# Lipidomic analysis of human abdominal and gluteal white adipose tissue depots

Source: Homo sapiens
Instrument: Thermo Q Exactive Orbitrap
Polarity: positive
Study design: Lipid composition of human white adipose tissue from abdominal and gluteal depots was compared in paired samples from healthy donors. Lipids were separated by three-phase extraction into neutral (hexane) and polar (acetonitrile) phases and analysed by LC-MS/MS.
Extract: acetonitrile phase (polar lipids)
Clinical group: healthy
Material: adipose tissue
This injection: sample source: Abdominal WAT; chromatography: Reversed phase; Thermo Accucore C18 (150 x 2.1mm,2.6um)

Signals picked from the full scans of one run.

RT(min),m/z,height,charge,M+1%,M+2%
27.69,613.184,4.9e4,-,-,-
27.69,657.587,4.8e4,-,-,-
27.69,252.204,4.6e4,-,-,-
27.69,461.365,4.6e4,-,-,-
27.73,252.998,1.9e5,-,-,-
27.73,341.233,6.9e4,-,-,-
27.73,417.818,5.3e4,-,-,-
27.73,281.212,5.0e4,-,-,-
27.73,457.275,4.9e4,-,-,-
27.77,391.342,6.5e4,-,-,-
27.77,387.136,4.8e4,-,-,-
27.82,333.301,9.8e4,-,-,-
27.82,337.216,8.4e4,-,-,-
27.82,303.290,6.4e4,-,-,-
27.82,516.391,5.4e4,-,-,-
27.82,726.625,5.2e4,-,-,-
27.82,329.160,5.2e4,-,-,-
27.82,311.295,5.1e4,-,-,-
27.86,357.204,5.0e4,-,-,-
27.86,487.804,4.9e4,-,-,-
27.86,485.806,4.9e4,-,-,-
27.86,415.212,4.7e4,-,-,-
27.91,400.828,1.6e5,-,-,-
27.91,411.173,1.5e5,-,-,-
27.91,270.316,5.7e4,-,-,-
27.91,383.316,5.6e4,-,-,-
27.91,283.153,5.0e4,-,-,-
27.91,427.246,4.9e4,-,-,-
27.91,347.316,4.4e4,-,-,-
27.95,425.366,1.1e5,-,-,-
27.95,299.222,7.2e4,-,-,-
27.95,701.256,6.8e4,-,-,-
28.00,361.857,6.0e4,-,-,-
28.00,336.239,5.6e4,-,-,-
28.00,810.719,5.3e4,-,-,-
28.00,274.189,5.3e4,-,-,-
28.00,460.293,5.2e4,-,-,-
28.04,314.147,2.4e5,-,-,-
28.04,369.889,1.9e5,-,-,-
28.04,350.327,1.5e5,-,-,-
